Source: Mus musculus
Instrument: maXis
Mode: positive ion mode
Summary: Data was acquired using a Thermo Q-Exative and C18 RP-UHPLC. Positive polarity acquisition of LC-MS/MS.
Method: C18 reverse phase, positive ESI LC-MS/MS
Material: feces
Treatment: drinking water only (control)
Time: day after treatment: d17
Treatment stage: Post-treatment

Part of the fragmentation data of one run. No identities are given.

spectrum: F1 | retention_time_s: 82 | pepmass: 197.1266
{108.0398, 153}
{120.9532, 291}
{138.9623, 682}
{140.9619, 176}
{156.9695, 521}
{157.9621, 153}
{158.9676, 367}
{159.0157, 141}
{174.9805, 999}
{176.9813, 194}

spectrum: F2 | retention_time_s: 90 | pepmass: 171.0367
{89.0359, 229}
{116.0485, 588}
{132.0435, 182}
{133.0512, 332}
{134.0635, 170}
{143.0371, 252}
{144.0442, 463}
{146.0632, 201}
{161.0479, 387}
{162.0542, 999}

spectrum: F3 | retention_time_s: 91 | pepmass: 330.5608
{162.0539, 999}
{200.0030, 252}
{208.0617, 159}
{220.0281, 182}
{236.0254, 233}
{238.0385, 165}
{246.0081, 244}
{254.0343, 197}
{264.0177, 436}
{282.0303, 270}

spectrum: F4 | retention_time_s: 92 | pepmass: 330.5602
{144.0462, 174}
{162.0546, 999}
{200.0017, 167}
{202.0198, 165}
{220.0299, 239}
{236.0248, 131}
{246.0080, 253}
{254.0337, 183}
{264.0198, 470}
{282.0293, 333}

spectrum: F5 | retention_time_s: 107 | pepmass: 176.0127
{78.9815, 303}
{83.0502, 343}
{96.0915, 334}
{100.0564, 303}
{116.9354, 312}
{128.0243, 299}
{138.9524, 580}
{140.9598, 500}
{156.9629, 999}
{160.0955, 303}

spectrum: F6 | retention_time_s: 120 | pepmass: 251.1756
{115.9612, 68}
{151.1232, 177}
{156.9745, 80}
{181.0620, 59}
{198.9310, 425}
{207.9504, 61}
{216.9416, 274}
{234.9524, 999}
{235.9503, 82}
{251.1757, 275}

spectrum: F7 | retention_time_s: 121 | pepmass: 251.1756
{109.0741, 78}
{151.1228, 221}
{170.9628, 70}
{198.9302, 462}
{199.9285, 68}
{208.9321, 86}
{216.9411, 369}
{234.9515, 999}
{235.9525, 87}
{251.1759, 335}

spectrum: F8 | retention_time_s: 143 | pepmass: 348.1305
{105.0567, 74}
{120.0436, 143}
{132.0440, 535}
{137.0479, 142}
{216.1160, 74}
{244.1069, 219}
{313.0912, 111}
{330.1203, 999}
{331.1253, 75}
{348.1305, 213}

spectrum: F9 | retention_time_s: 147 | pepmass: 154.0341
{91.0555, 101}
{117.0564, 93}
{118.0621, 86}
{123.0179, 63}
{128.0497, 999}
{129.0473, 75}
{130.0664, 111}
{131.0290, 55}
{145.0512, 111}
{146.0594, 697}

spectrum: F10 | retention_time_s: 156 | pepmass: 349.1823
{98.9776, 134}
{119.0853, 164}
{132.0847, 212}
{151.0438, 201}
{158.0572, 128}
{185.0075, 127}
{185.0873, 166}
{207.0970, 145}
{266.0238, 128}
{349.1844, 999}

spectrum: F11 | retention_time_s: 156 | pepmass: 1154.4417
{111.0463, 365}
{126.0551, 255}
{138.0539, 701}
{168.0676, 482}
{186.0768, 286}
{204.0867, 986}
{424.1801, 877}
{431.2122, 269}
{677.3315, 999}
{678.3406, 333}

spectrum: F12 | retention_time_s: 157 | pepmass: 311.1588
{112.0380, 247}
{136.0376, 618}
{147.0935, 245}
{176.0547, 215}
{193.0965, 199}
{209.1290, 999}
{211.1096, 275}
{294.9186, 209}
{309.1828, 294}
{311.1597, 695}

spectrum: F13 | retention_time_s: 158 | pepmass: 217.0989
{108.0420, 92}
{153.9748, 139}
{170.0688, 78}
{176.0580, 253}
{177.9299, 77}
{186.9302, 72}
{189.9961, 93}
{198.9284, 80}
{202.0730, 76}
{217.0966, 999}

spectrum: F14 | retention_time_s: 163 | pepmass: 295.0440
{105.0712, 827}
{106.0644, 732}
{110.0208, 965}
{117.0720, 723}
{124.0054, 999}
{155.0846, 784}
{162.1002, 939}
{199.0322, 646}
{233.1680, 732}
{259.0957, 939}

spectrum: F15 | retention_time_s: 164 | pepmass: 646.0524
{110.0712, 144}
{129.1019, 172}
{134.0559, 136}
{179.0959, 145}
{180.0635, 152}
{184.0728, 999}
{247.1312, 137}
{299.1216, 155}
{626.3300, 156}
{644.0137, 149}

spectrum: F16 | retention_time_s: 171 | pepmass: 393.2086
{110.0690, 179}
{116.0715, 272}
{129.0990, 229}
{135.1176, 151}
{145.0978, 157}
{202.0301, 180}
{205.0202, 173}
{231.0941, 150}
{349.9663, 168}
{393.2081, 999}

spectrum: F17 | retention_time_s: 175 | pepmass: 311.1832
{98.0974, 237}
{107.0500, 153}
{162.0516, 190}
{180.0729, 174}
{206.1189, 155}
{253.0399, 161}
{263.1639, 232}
{266.1889, 207}
{303.1107, 160}
{311.1866, 999}

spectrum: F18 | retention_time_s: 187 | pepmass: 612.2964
{134.0591, 840}
{180.0632, 829}
{195.1154, 268}
{221.0917, 511}
{239.1047, 573}
{247.1286, 283}
{281.1118, 999}
{299.1219, 987}
{331.1481, 287}
{418.1847, 498}

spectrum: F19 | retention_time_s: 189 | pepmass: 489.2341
{100.0487, 523}
{118.0850, 266}
{120.0804, 286}
{130.0536, 364}
{147.1130, 329}
{177.0551, 425}
{264.1105, 270}
{297.1107, 311}
{427.2249, 241}
{489.2388, 999}

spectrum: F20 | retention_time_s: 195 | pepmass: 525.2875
{99.0448, 112}
{116.0710, 156}
{173.1342, 120}
{175.1198, 141}
{199.1039, 122}
{201.1256, 114}
{210.0828, 126}
{213.1233, 124}
{241.1011, 114}
{525.2877, 999}

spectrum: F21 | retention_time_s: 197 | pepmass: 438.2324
{91.0567, 150}
{110.0708, 139}
{147.0443, 999}
{201.0547, 274}
{204.1016, 908}
{206.1169, 328}
{275.1780, 173}
{292.2001, 180}
{294.2185, 318}
{323.0894, 196}

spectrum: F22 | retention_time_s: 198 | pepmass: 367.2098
{86.0993, 195}
{120.0797, 245}
{133.0642, 243}
{176.0877, 210}
{223.1093, 197}
{235.0854, 191}
{320.0735, 226}
{332.2156, 188}
{342.2553, 228}
{367.2095, 999}

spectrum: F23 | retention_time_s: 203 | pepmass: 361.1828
{86.0941, 93}
{120.0830, 101}
{137.0640, 89}
{216.1539, 82}
{231.1193, 82}
{289.1631, 999}
{290.1665, 234}
{291.1775, 84}
{303.1768, 84}
{361.1831, 779}

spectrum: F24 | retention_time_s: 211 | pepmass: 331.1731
{107.0479, 52}
{156.0616, 52}
{201.1057, 56}
{202.0755, 62}
{243.0970, 51}
{247.0781, 78}
{259.1516, 999}
{260.1541, 62}
{263.1200, 46}
{331.1723, 765}

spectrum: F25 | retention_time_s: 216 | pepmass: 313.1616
{93.0677, 136}
{107.0484, 999}
{131.0835, 114}
{154.0119, 110}
{177.0927, 111}
{189.0529, 207}
{231.1342, 115}
{245.0715, 132}
{258.8963, 115}
{271.0957, 124}

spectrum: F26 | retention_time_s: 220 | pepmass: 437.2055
{189.1238, 111}
{205.1333, 75}
{240.1002, 82}
{267.0881, 78}
{276.1314, 74}
{288.1573, 86}
{305.1209, 91}
{309.1169, 75}
{435.2791, 101}
{437.2048, 999}

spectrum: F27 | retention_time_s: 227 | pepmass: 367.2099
{120.0853, 213}
{145.1085, 268}
{175.1164, 244}
{177.0559, 327}
{257.1949, 215}
{267.1735, 264}
{285.1862, 508}
{321.1503, 227}
{365.1357, 250}
{367.2082, 999}

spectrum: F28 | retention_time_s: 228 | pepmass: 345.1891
{215.1234, 20}
{230.1560, 27}
{273.1678, 999}
{274.1706, 139}
{275.1743, 25}
{345.1884, 554}

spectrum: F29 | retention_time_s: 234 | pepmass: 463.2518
{110.0679, 56}
{120.0795, 98}
{133.0995, 58}
{275.1404, 63}
{391.2303, 927}
{392.2331, 190}
{405.2466, 56}
{461.2571, 90}
{461.2964, 124}
{463.2513, 999}

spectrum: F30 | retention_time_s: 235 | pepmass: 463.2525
{116.0694, 85}
{136.0739, 74}
{146.0623, 83}
{237.1258, 74}
{247.0844, 75}
{339.1367, 80}
{369.1806, 75}
{391.2308, 929}
{392.2343, 127}
{463.2519, 999}

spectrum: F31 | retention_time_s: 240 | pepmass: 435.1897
{112.1096, 192}
{120.0804, 265}
{124.0405, 387}
{137.0573, 222}
{287.1400, 193}
{339.1990, 203}
{351.1802, 227}
{361.2205, 308}
{433.2480, 233}
{435.1853, 999}

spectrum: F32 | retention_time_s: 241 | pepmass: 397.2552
{145.0644, 173}
{147.0799, 160}
{173.0944, 167}
{175.0757, 125}
{201.0909, 252}
{271.1194, 161}
{271.1673, 260}
{342.2375, 218}
{395.2365, 253}
{397.2551, 999}

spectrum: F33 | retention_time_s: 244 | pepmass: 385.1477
{107.0839, 201}
{169.0797, 203}
{195.0632, 272}
{213.0748, 481}
{227.1004, 218}
{281.0977, 738}
{299.1111, 527}
{301.1532, 354}
{383.2745, 999}
{385.1519, 592}

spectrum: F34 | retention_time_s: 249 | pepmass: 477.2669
{229.0771, 93}
{247.0853, 123}
{333.1717, 117}
{351.1848, 101}
{352.1851, 87}
{369.1918, 68}
{405.2461, 999}
{406.2508, 144}
{451.1653, 66}
{477.2665, 740}

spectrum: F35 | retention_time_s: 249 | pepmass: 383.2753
{138.0878, 232}
{161.0578, 234}
{250.0617, 244}
{268.0702, 252}
{343.0247, 275}
{367.0220, 552}
{369.0611, 378}
{381.2179, 345}
{381.2626, 999}
{383.2779, 662}

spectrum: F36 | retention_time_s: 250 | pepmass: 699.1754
{367.2021, 23}
{369.0652, 999}
{369.2069, 20}
{370.0681, 153}
{371.6525, 28}
{387.0750, 670}
{388.0795, 131}
{389.0840, 24}
{405.0862, 24}

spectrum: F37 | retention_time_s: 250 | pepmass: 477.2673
{137.0601, 67}
{247.0836, 74}
{333.1755, 90}
{351.1825, 138}
{352.1878, 95}
{369.1922, 75}
{405.2452, 980}
{406.2488, 252}
{407.2467, 57}
{477.2674, 999}

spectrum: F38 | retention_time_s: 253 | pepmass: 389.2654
{105.0693, 718}
{119.0842, 448}
{131.0857, 491}
{145.1009, 741}
{157.1023, 658}
{159.1186, 999}
{175.0905, 531}
{183.1103, 428}
{335.2330, 630}
{353.2739, 511}

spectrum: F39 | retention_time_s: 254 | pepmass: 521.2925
{166.0851, 57}
{177.0529, 69}
{243.0890, 64}
{378.1520, 126}
{379.1560, 56}
{449.2729, 829}
{450.2734, 212}
{451.2727, 59}
{519.3280, 67}
{521.2934, 999}

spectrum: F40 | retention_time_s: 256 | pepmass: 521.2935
{167.0692, 52}
{185.1274, 52}
{378.1505, 79}
{449.2717, 718}
{450.2768, 191}
{451.2814, 81}
{456.3050, 77}
{519.2425, 66}
{519.2985, 53}
{521.2934, 999}

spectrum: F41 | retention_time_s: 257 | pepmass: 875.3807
{234.0853, 61}
{259.0979, 49}
{302.1659, 55}
{369.2238, 53}
{395.2294, 50}
{483.2054, 52}
{611.2095, 60}
{873.3652, 135}
{873.4798, 59}
{875.3801, 999}

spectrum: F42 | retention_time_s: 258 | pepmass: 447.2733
{107.0862, 170}
{120.0804, 188}
{140.1046, 132}
{147.1179, 138}
{159.1144, 148}
{177.0514, 148}
{179.1425, 143}
{375.2384, 249}
{445.2645, 269}
{447.2698, 999}

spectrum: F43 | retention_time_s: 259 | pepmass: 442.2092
{116.0695, 362}
{137.0594, 999}
{172.1332, 273}
{179.0733, 301}
{250.1427, 718}
{267.1674, 324}
{298.1130, 277}
{312.1554, 279}
{323.0932, 878}
{393.1612, 273}

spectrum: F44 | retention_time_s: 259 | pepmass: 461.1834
{110.0582, 356}
{120.0764, 359}
{121.1038, 562}
{136.0626, 531}
{159.1134, 368}
{161.0596, 308}
{289.1467, 293}
{317.1098, 344}
{459.2794, 779}
{461.1801, 999}

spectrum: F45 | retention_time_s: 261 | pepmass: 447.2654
{124.0753, 55}
{137.0440, 52}
{140.1070, 104}
{147.1181, 50}
{159.1179, 73}
{253.1927, 65}
{351.1828, 59}
{375.2359, 999}
{376.2400, 229}
{447.2587, 889}

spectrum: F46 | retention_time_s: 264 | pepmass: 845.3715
{177.0563, 71}
{179.0689, 50}
{225.1102, 157}
{236.1091, 36}
{263.1320, 36}
{461.1586, 37}
{487.2645, 40}
{842.3302, 45}
{843.3519, 52}
{845.3713, 999}

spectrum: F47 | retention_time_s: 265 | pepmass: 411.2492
{107.0475, 963}
{121.1014, 692}
{147.0795, 999}
{179.0755, 686}
{185.1315, 746}
{220.1306, 800}
{236.1549, 716}
{309.2190, 692}
{357.2519, 903}
{391.1990, 668}

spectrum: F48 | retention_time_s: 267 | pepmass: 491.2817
{255.0881, 45}
{275.2019, 42}
{350.1444, 37}
{351.1834, 78}
{369.1931, 73}
{419.2610, 892}
{420.2652, 235}
{421.2666, 52}
{433.2710, 65}
{491.2809, 999}

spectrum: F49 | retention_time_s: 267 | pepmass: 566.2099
{137.0589, 180}
{409.2063, 250}
{427.2152, 534}
{445.2236, 999}
{446.2306, 475}
{525.1837, 253}
{526.1807, 276}
{543.1934, 375}
{563.3524, 293}
{564.3391, 184}

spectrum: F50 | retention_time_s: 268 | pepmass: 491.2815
{143.0831, 55}
{317.1552, 63}
{351.1824, 83}
{367.1245, 66}
{369.1957, 69}
{419.2617, 717}
{420.2651, 121}
{421.2613, 58}
{489.3171, 93}
{491.2834, 999}

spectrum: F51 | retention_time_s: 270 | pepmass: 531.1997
{142.9386, 999}
{144.9355, 42}
{160.9494, 61}
{217.0606, 30}
{371.2595, 33}
{411.2513, 467}
{412.2529, 122}
{463.2872, 173}
{529.3337, 47}
{531.1990, 546}

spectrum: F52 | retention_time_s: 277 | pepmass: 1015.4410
{355.2624, 100}
{413.2645, 211}
{527.1984, 999}
{528.2010, 313}
{529.2008, 121}
{545.2053, 172}
{819.5058, 117}
{917.4719, 534}
{918.4761, 208}
{919.4792, 124}

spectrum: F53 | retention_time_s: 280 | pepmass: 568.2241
{393.2097, 269}
{411.2204, 727}
{429.2305, 710}
{430.2350, 194}
{447.2409, 572}
{448.2434, 157}
{509.1882, 290}
{527.1974, 999}
{528.2014, 338}
{545.2078, 339}

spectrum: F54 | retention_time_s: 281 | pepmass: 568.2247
{393.2102, 293}
{411.2213, 871}
{412.2249, 216}
{429.2307, 658}
{430.2337, 280}
{447.2410, 647}
{509.1874, 452}
{527.1984, 999}
{528.2015, 348}
{545.2070, 459}

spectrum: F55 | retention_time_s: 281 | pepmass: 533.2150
{142.9383, 999}
{160.9506, 52}
{341.2398, 50}
{355.2600, 48}
{413.2658, 157}
{414.2733, 71}
{417.2366, 49}
{531.3048, 45}
{531.3557, 77}
{533.2137, 150}

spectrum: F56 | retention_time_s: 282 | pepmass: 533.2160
{142.9384, 999}
{144.9368, 43}
{341.2387, 42}
{355.2619, 84}
{411.2474, 40}
{413.2689, 169}
{414.2637, 69}
{487.2918, 41}
{531.3505, 75}
{533.2130, 227}

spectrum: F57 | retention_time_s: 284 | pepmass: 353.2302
{93.0696, 153}
{105.0704, 136}
{121.1005, 136}
{145.1002, 188}
{147.1137, 148}
{159.1181, 143}
{185.1353, 164}
{213.1619, 197}
{273.1844, 131}
{353.2295, 999}

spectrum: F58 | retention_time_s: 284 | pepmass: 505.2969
{159.1182, 37}
{213.1643, 46}
{355.2630, 197}
{356.2657, 49}
{373.2713, 48}
{411.2464, 59}
{433.2765, 984}
{434.2799, 222}
{435.2824, 45}
{505.2982, 999}

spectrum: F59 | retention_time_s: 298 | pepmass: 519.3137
{169.1302, 18}
{197.1252, 31}
{215.1182, 20}
{328.2008, 19}
{331.2049, 19}
{447.2928, 823}
{448.2948, 235}
{449.2976, 37}
{517.3451, 31}
{519.3142, 999}

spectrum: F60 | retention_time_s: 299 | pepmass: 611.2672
{136.9224, 568}
{137.0595, 318}
{154.9335, 524}
{162.0565, 701}
{177.0548, 622}
{195.9562, 359}
{355.2647, 320}
{413.2381, 999}
{414.2750, 395}
{549.3031, 518}

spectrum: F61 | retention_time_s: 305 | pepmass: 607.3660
{148.0751, 48}
{168.1006, 42}
{271.1398, 48}
{289.1548, 107}
{293.1893, 36}
{413.2625, 175}
{414.2693, 59}
{535.3446, 317}
{536.3506, 75}
{607.3652, 999}

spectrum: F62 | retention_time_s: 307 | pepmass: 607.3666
{150.0935, 77}
{271.1434, 93}
{289.1549, 174}
{413.2650, 216}
{414.2691, 78}
{469.2637, 73}
{487.2709, 252}
{535.3428, 283}
{567.2242, 114}
{607.3666, 999}

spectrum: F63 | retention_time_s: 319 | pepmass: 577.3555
{142.9377, 29}
{176.1070, 31}
{263.1415, 20}
{289.1898, 51}
{317.1870, 18}
{455.3121, 14}
{505.3338, 476}
{506.3375, 131}
{507.3439, 30}
{577.3553, 999}

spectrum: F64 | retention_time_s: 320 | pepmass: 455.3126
{124.0458, 137}
{147.1135, 157}
{149.0966, 209}
{159.1163, 132}
{161.1332, 341}
{169.0174, 155}
{317.1782, 144}
{353.1971, 142}
{436.7554, 132}
{455.3113, 999}

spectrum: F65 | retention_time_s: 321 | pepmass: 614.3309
{120.0873, 37}
{162.0549, 999}
{163.0570, 146}
{164.0347, 42}
{188.0340, 55}
{206.0447, 216}
{224.0578, 128}
{337.2552, 39}
{353.2428, 37}
{355.2605, 76}

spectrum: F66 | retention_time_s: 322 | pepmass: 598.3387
{128.0465, 54}
{146.0605, 999}
{147.0629, 173}
{159.1155, 81}
{162.0563, 111}
{190.0500, 236}
{208.0654, 71}
{210.0930, 54}
{256.0971, 68}
{355.2639, 68}

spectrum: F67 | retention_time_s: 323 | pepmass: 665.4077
{411.2285, 50}
{471.2766, 137}
{489.2888, 106}
{530.7695, 42}
{535.3455, 44}
{569.2443, 52}
{570.2474, 44}
{593.3870, 281}
{594.3878, 81}
{665.4083, 999}

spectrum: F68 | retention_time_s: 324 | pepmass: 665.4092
{453.2741, 56}
{471.2753, 85}
{489.2905, 52}
{490.2952, 59}
{551.2538, 41}
{569.2437, 58}
{593.3882, 171}
{594.3815, 48}
{622.0222, 45}
{665.4084, 999}

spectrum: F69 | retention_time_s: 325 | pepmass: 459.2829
{145.1032, 429}
{160.1176, 248}
{163.1490, 248}
{177.1246, 238}
{213.1656, 260}
{317.1815, 260}
{411.1989, 267}
{415.2805, 322}
{457.3288, 238}
{459.2782, 999}

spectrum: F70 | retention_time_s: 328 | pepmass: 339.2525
{109.0635, 140}
{119.0851, 135}
{131.1039, 142}
{203.9966, 142}
{224.0964, 135}
{232.0912, 135}
{303.2147, 158}
{309.1375, 147}
{321.2143, 149}
{339.2498, 999}

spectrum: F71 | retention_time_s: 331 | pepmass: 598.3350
{146.0602, 999}
{147.0623, 139}
{159.1187, 89}
{162.0538, 211}
{190.0503, 414}
{208.0591, 154}
{295.2428, 70}
{355.2616, 157}
{413.2757, 65}
{457.2533, 121}

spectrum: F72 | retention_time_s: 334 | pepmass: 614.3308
{145.0994, 21}
{162.0552, 999}
{163.0577, 149}
{164.0358, 26}
{206.0448, 194}
{207.0496, 42}
{224.0559, 128}
{225.0601, 22}
{355.2620, 282}
{356.2688, 80}

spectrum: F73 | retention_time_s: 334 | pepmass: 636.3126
{161.1322, 61}
{162.0582, 60}
{246.0379, 999}
{247.0417, 168}
{414.2688, 73}
{441.2830, 64}
{563.3754, 180}
{564.3767, 90}
{595.2713, 62}
{636.3116, 308}

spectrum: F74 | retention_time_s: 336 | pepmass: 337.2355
{133.0986, 45}
{169.0187, 47}
{173.0944, 45}
{201.9821, 41}
{202.1177, 41}
{219.9937, 100}
{238.0026, 61}
{259.0755, 41}
{335.2281, 66}
{337.2341, 999}

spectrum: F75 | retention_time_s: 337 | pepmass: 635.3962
{246.0375, 476}
{247.0412, 55}
{248.0417, 13}
{337.2316, 18}
{385.2196, 14}
{413.2643, 64}
{563.3776, 219}
{564.3771, 74}
{565.3837, 22}
{635.3980, 999}

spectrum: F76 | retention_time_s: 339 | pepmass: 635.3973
{246.0381, 87}
{247.0431, 11}
{331.2080, 7}
{337.2395, 6}
{413.2695, 9}
{443.2592, 10}
{563.3760, 277}
{564.3807, 89}
{565.3835, 21}
{635.3976, 999}

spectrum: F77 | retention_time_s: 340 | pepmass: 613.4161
{131.0699, 442}
{162.0541, 999}
{163.0569, 157}
{175.1483, 91}
{195.1388, 77}
{206.0449, 210}
{224.0556, 120}
{245.1574, 92}
{355.2646, 233}
{356.2687, 104}

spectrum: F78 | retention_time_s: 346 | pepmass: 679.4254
{205.1531, 37}
{220.1352, 37}
{395.2888, 39}
{411.2515, 43}
{455.9443, 39}
{511.7820, 43}
{519.1594, 39}
{621.4246, 57}
{622.4196, 90}
{679.4219, 999}

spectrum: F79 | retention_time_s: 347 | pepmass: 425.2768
{79.0541, 130}
{143.0839, 158}
{149.0954, 297}
{186.1053, 131}
{199.1471, 126}
{211.1444, 129}
{213.1626, 245}
{305.1105, 130}
{331.2057, 177}
{425.2758, 999}

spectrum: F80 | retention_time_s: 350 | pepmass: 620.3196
{230.0427, 999}
{231.0471, 151}
{393.9685, 49}
{413.2650, 161}
{414.2682, 57}
{437.1934, 53}
{475.9886, 44}
{540.0045, 67}
{558.0225, 44}
{620.3171, 313}

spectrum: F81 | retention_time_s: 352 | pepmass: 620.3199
{230.0428, 999}
{231.0459, 101}
{413.2676, 123}
{413.9729, 20}
{414.2709, 50}
{415.9737, 21}
{455.9861, 24}
{477.9907, 32}
{540.0062, 46}
{620.3174, 348}

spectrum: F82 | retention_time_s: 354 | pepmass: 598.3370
{146.0603, 999}
{147.0628, 77}
{162.0554, 125}
{190.0515, 243}
{208.0600, 83}
{245.1551, 66}
{247.1735, 59}
{337.2527, 68}
{355.2632, 474}
{356.2657, 159}

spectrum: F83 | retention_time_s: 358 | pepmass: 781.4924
{141.0723, 29}
{199.1467, 30}
{211.1406, 34}
{269.2010, 31}
{331.1271, 31}
{355.2614, 38}
{357.2687, 28}
{709.4662, 116}
{779.4833, 28}
{781.4915, 999}

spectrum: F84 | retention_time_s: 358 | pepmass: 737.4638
{105.0714, 43}
{273.1950, 67}
{333.1757, 83}
{345.2105, 56}
{437.1906, 49}
{612.9398, 52}
{665.4430, 158}
{689.4946, 42}
{735.4563, 56}
{737.4647, 999}

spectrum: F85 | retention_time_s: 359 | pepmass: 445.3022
{107.0880, 81}
{135.1201, 70}
{145.1090, 67}
{153.1013, 91}
{213.1600, 78}
{301.2133, 75}
{379.1797, 69}
{397.1912, 147}
{442.3640, 74}
{445.3034, 999}

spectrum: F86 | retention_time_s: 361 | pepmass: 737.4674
{85.0624, 53}
{115.0502, 46}
{146.0934, 55}
{215.1488, 47}
{335.2124, 53}
{345.2010, 70}
{357.2782, 62}
{358.2972, 58}
{415.2818, 112}
{737.4662, 999}

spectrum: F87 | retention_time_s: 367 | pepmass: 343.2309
{111.0827, 929}
{121.1019, 604}
{181.0500, 831}
{189.0466, 645}
{229.0728, 558}
{247.1207, 813}
{289.1133, 598}
{302.2163, 593}
{335.1898, 999}
{336.1931, 581}

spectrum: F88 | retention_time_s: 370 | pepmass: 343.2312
{109.1010, 999}
{157.0844, 825}
{185.0521, 748}
{199.0616, 748}
{211.0647, 748}
{302.7189, 851}
{325.2214, 799}
{325.7260, 774}
{335.1913, 973}
{336.1913, 838}

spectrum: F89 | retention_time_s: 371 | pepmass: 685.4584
{170.1177, 86}
{195.0305, 99}
{353.2018, 117}
{371.2123, 253}
{372.2160, 85}
{452.2543, 86}
{493.2333, 88}
{599.3868, 81}
{668.5810, 80}
{685.4571, 999}

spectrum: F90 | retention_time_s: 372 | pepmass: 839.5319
{355.2690, 89}
{397.3099, 73}
{437.2042, 54}
{554.2390, 51}
{650.8032, 61}
{676.6969, 61}
{691.3952, 66}
{767.5062, 57}
{768.5479, 51}
{839.5321, 999}

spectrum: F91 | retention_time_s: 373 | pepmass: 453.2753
{100.0745, 369}
{149.0955, 263}
{354.1967, 245}
{391.1420, 240}
{415.2807, 999}
{417.2693, 521}
{431.2487, 531}
{431.7684, 245}
{450.4070, 455}
{453.2750, 673}

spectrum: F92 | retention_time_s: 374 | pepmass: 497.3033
{253.0856, 121}
{256.2294, 125}
{287.1291, 121}
{325.3643, 123}
{435.2569, 148}
{461.2962, 524}
{461.7914, 307}
{462.2979, 123}
{495.3043, 202}
{497.3053, 999}

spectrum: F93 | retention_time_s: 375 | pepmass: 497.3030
{51.0319, 158}
{91.0556, 200}
{180.1030, 152}
{203.1735, 159}
{224.9307, 154}
{350.8713, 191}
{400.2254, 145}
{431.2480, 241}
{461.7912, 146}
{497.3083, 999}

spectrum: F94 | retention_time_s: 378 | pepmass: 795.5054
{311.1231, 45}
{315.2180, 52}
{425.3397, 73}
{437.1918, 50}
{444.6815, 48}
{482.7561, 50}
{488.0733, 45}
{497.5126, 57}
{646.7831, 46}
{795.5095, 999}

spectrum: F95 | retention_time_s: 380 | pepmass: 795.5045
{171.1515, 43}
{180.1029, 75}
{434.7145, 51}
{476.3565, 53}
{508.3142, 39}
{546.1536, 46}
{582.2291, 43}
{604.8602, 43}
{625.2591, 65}
{795.5059, 999}

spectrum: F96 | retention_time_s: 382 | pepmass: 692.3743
{90.9739, 105}
{93.0736, 108}
{97.1017, 109}
{136.0806, 110}
{220.9353, 120}
{440.8078, 110}
{443.8348, 137}
{689.3911, 118}
{689.4937, 142}
{692.3740, 999}

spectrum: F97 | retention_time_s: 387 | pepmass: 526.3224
{109.1011, 116}
{111.1247, 112}
{131.0684, 116}
{357.2752, 125}
{411.3416, 113}
{489.2451, 143}
{490.3159, 646}
{490.8099, 385}
{491.3177, 479}
{526.3209, 999}

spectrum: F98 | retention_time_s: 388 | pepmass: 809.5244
{95.0887, 20}
{105.0732, 20}
{335.2519, 24}
{347.0571, 22}
{436.1331, 19}
{723.3652, 23}
{737.5004, 49}
{738.5035, 45}
{739.5175, 20}
{809.5230, 999}

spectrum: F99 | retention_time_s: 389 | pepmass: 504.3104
{109.1019, 189}
{230.1131, 157}
{262.1469, 176}
{369.1934, 141}
{468.2962, 830}
{468.8051, 402}
{469.2933, 168}
{469.3257, 154}
{502.3553, 225}
{504.3075, 999}

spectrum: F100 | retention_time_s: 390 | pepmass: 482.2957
{145.0999, 230}
{265.1342, 130}
{319.3679, 132}
{322.9375, 136}
{329.1979, 145}
{431.1584, 150}
{446.2777, 527}
{446.7817, 146}
{447.2823, 249}
{482.2929, 999}
